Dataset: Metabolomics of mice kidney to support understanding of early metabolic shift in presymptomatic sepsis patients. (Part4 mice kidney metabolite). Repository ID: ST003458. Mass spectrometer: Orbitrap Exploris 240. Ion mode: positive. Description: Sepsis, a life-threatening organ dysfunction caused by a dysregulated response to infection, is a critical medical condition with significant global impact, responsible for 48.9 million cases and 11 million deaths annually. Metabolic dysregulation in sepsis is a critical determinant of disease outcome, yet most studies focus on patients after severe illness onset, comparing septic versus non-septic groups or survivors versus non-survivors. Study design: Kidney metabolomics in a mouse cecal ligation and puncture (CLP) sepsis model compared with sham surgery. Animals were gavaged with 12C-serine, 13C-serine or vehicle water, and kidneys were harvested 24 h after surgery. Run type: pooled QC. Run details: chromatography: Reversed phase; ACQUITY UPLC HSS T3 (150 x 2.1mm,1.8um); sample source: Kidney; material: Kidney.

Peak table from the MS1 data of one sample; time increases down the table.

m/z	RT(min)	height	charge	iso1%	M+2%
791.165	7.36	5.9e5	-	-	-
791.542	7.36	4.2e5	-	-	-
763.902	7.36	2.9e5	-	-	-
544.317	7.37	1.3e6	-	-	-
177.127	7.37	6.3e5	-	-	-
776.081	7.37	5.5e5	-	-	-
186.149	7.37	4.6e5	-	-	-
89.071	7.39	1.2e6	-	-	-
713.276	7.39	9.5e5	-	-	-
792.195	7.39	7.6e5	-	-	-
758.403	7.39	6.0e5	-	-	-
758.303	7.39	5.4e5	-	-	-
792.529	7.39	5.3e5	-	-	-
854.483	7.39	5.3e5	-	-	-
713.377	7.39	4.5e5	-	-	-
772.779	7.39	3.4e5	-	-	-
745.612	7.39	2.9e5	-	-	-
818.544	7.39	2.7e5	-	-	-
183.138	7.40	1.0e6	-	-	-
222.146	7.40	1.0e6	-	-	-
207.159	7.40	8.1e5	-	-	-
201.148	7.40	5.9e5	-	-	-
685.760	7.40	5.6e5	-	-	-
165.127	7.40	4.8e5	-	-	-
713.074	7.40	4.2e5	-	-	-
151.096	7.40	3.9e5	-	-	-
265.070	7.41	1.9e6	-	-	-
289.212	7.41	1.2e6	-	-	-
856.949	7.41	1.0e6	-	-	-
95.085	7.41	9.3e5	-	-	-
265.036	7.41	8.5e5	-	-	-
761.622	7.41	7.7e5	3	104	-
685.861	7.41	4.9e5	-	-	-
761.843	7.42	8.7e5	-	-	-
903.259	7.42	5.5e5	2	79	-
903.510	7.42	5.0e5	-	-	-
556.407	7.43	2.0e6	-	-	-
663.359	7.43	1.7e6	-	-	-
828.695	7.43	1.3e6	-	-	-
663.760	7.43	1.2e6	-	-	-
